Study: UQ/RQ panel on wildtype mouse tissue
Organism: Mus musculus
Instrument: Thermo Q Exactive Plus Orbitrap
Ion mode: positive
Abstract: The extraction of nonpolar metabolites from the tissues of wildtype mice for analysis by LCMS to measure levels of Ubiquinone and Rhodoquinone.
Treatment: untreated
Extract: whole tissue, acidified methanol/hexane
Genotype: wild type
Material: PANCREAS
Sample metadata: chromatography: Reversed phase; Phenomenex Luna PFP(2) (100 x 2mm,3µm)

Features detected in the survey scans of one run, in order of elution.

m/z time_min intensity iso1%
693.460 8.11 1.7e4 -
871.720 8.11 1.5e4 -
894.719 8.12 2.7e4 -
796.522 8.12 1.9e4 -
935.709 8.12 2.1e4 -
918.709 8.12 1.6e4 -
818.455 8.12 2.1e4 -
835.574 8.12 2.8e4 63
774.434 8.12 2.4e4 -
819.602 8.12 2.1e4 -
935.691 8.12 1.9e4 -
775.571 8.12 1.8e4 -
669.622 8.12 1.8e4 -
732.547 8.12 1.7e4 -
814.644 8.12 1.7e4 -
781.553 8.12 1.6e4 -
805.562 8.13 1.9e4 -
832.575 8.13 2.0e4 -
610.612 8.14 2.5e4 44
621.436 8.14 2.6e4 -
789.632 8.14 2.2e4 -
638.604 8.14 2.2e4 -
892.692 8.14 1.8e4 -
716.554 8.14 1.6e4 -
805.556 8.15 2.0e4 -
765.524 8.15 1.6e4 -
753.506 8.15 1.5e4 -
750.526 8.15 1.9e4 -
948.283 8.15 1.8e4 -
898.755 8.15 2.1e4 -
642.508 8.16 1.7e4 -
808.580 8.16 1.5e4 66
610.600 8.17 2.4e4 -
631.550 8.17 1.8e4 -
834.591 8.17 1.6e4 -
792.558 8.18 1.5e4 -
796.524 8.18 1.9e4 -
910.262 8.18 2.9e4 54
907.654 8.18 1.9e4 -
950.282 8.18 1.6e4 -
635.463 8.19 2.0e4 -
642.512 8.19 1.7e4 -
933.689 8.19 2.1e4 -
818.454 8.19 1.8e4 -
774.434 8.19 2.1e4 -
687.401 8.19 1.5e4 31
819.604 8.19 1.8e4 49
935.696 8.19 1.7e4 -
908.678 8.19 1.6e4 -
923.775 8.21 1.9e4 -
649.443 8.21 1.8e4 -
937.730 8.21 2.0e4 -
909.683 8.21 2.0e4 -
909.798 8.21 1.8e4 -
935.685 8.21 1.7e4 -
744.571 8.21 1.7e4 -
949.283 8.22 1.6e4 -
631.544 8.22 1.7e4 -
891.691 8.24 2.1e4 -
693.468 8.24 1.8e4 -
796.525 8.24 1.8e4 -
738.508 8.24 1.5e4 -
723.508 8.24 2.0e4 53
732.555 8.25 1.6e4 -
911.691 8.26 2.1e4 -
912.715 8.26 1.8e4 -
605.422 8.27 1.9e4 -
834.598 8.27 1.6e4 -
748.541 8.27 1.6e4 -
614.490 8.27 2.0e4 -
658.513 8.27 1.7e4 -
905.858 8.27 1.6e4 -
911.697 8.28 3.8e4 -
894.711 8.28 2.4e4 -
819.600 8.28 1.9e4 -
939.739 8.28 1.6e4 -
879.600 8.28 2.3e4 -
923.780 8.28 2.0e4 -
716.555 8.28 1.7e4 -
892.696 8.28 1.6e4 -
610.612 8.29 2.1e4 -
679.482 8.29 3.7e4 -
905.835 8.29 1.9e4 -
621.439 8.30 2.7e4 -
791.543 8.30 2.1e4 -
885.694 8.30 2.4e4 -
863.623 8.30 2.1e4 -
899.757 8.30 2.0e4 -
757.455 8.30 1.8e4 -
818.453 8.30 1.7e4 45
670.422 8.30 1.7e4 -
687.387 8.30 1.6e4 -
753.515 8.30 1.6e4 45
631.549 8.30 1.6e4 -
941.730 8.30 1.5e4 -
774.446 8.30 2.6e4 -
883.660 8.30 2.0e4 -
775.573 8.30 1.9e4 -
731.425 8.30 1.5e4 30
880.603 8.30 1.5e4 -
610.599 8.31 2.5e4 36
935.698 8.31 1.9e4 -
922.749 8.31 1.8e4 -
616.475 8.31 1.8e4 -
909.668 8.31 1.5e4 -
927.768 8.31 2.3e4 -
635.466 8.31 1.6e4 -
913.722 8.31 2.5e4 -
868.706 8.31 1.7e4 -
687.398 8.31 1.6e4 -
833.567 8.31 1.6e4 -
638.605 8.32 2.1e4 -
796.525 8.32 1.9e4 -
909.787 8.32 4.2e4 71
904.846 8.32 3.0e4 -
898.754 8.32 2.1e4 -
912.715 8.32 2.0e4 -
891.689 8.32 1.9e4 86
681.488 8.32 4.1e4 -
677.473 8.32 1.8e4 -
610.613 8.32 2.3e4 -
885.679 8.33 1.8e4 -
774.434 8.33 1.8e4 61
908.685 8.34 1.6e4 -
911.694 8.35 2.6e4 -
693.471 8.35 1.7e4 -
738.514 8.35 1.7e4 -
818.452 8.35 1.6e4 -
757.458 8.35 1.7e4 -
610.600 8.36 2.2e4 51
762.577 8.36 1.5e4 -
910.789 8.36 2.4e4 -
605.540 8.36 2.2e4 -
723.513 8.36 1.9e4 -
832.575 8.37 2.0e4 -
732.553 8.37 1.8e4 -
750.529 8.37 1.8e4 69
807.568 8.37 2.0e4 -
899.754 8.38 4.4e4 52
883.770 8.38 2.6e4 -
909.680 8.38 2.0e4 -
635.463 8.38 2.1e4 -
819.603 8.38 1.7e4 65
753.511 8.38 1.6e4 -
885.680 8.39 1.7e4 -
807.573 8.39 1.9e4 -
614.490 8.39 1.7e4 -
744.570 8.39 1.7e4 50
765.525 8.39 1.7e4 -
677.484 8.40 1.6e4 -
702.539 8.40 1.6e4 -
774.448 8.40 2.0e4 -
891.693 8.40 1.8e4 -
761.588 8.40 1.5e4 -
898.757 8.40 1.5e4 -
879.608 8.41 2.2e4 -
832.584 8.41 1.7e4 -
792.568 8.42 1.6e4 65
796.521 8.42 1.6e4 -
923.777 8.42 1.9e4 -
638.615 8.43 1.7e4 -
601.472 8.43 1.5e4 -
774.434 8.43 1.9e4 -
631.551 8.44 1.6e4 -
638.604 8.44 2.2e4 -
694.490 8.44 1.6e4 -
738.507 8.44 1.5e4 39
808.581 8.44 1.8e4 -
819.594 8.45 1.7e4 -
723.509 8.45 2.0e4 -
605.420 8.46 1.9e4 -
614.491 8.46 1.5e4 -
757.456 8.47 1.9e4 -
687.388 8.47 1.5e4 -
885.692 8.47 2.1e4 -
701.403 8.47 1.6e4 -
909.669 8.48 2.6e4 64
734.566 8.48 1.6e4 -
834.596 8.48 1.6e4 -
870.715 8.48 2.1e4 -
898.753 8.48 2.0e4 -
923.774 8.48 2.0e4 -
833.594 8.48 1.8e4 -
761.586 8.48 1.7e4 -
871.731 8.48 1.6e4 -
658.513 8.48 1.8e4 -
832.574 8.48 1.9e4 -
750.526 8.50 1.8e4 -
910.685 8.50 1.7e4 -
781.553 8.51 1.6e4 -
871.725 8.53 1.5e4 -
649.442 8.53 1.8e4 -
631.552 8.53 1.8e4 -
757.453 8.53 1.7e4 -
924.754 8.53 1.5e4 -
638.614 8.53 2.1e4 -
868.700 8.53 1.5e4 -
774.447 8.54 2.5e4 -
935.716 8.54 2.4e4 -
605.413 8.54 1.8e4 -
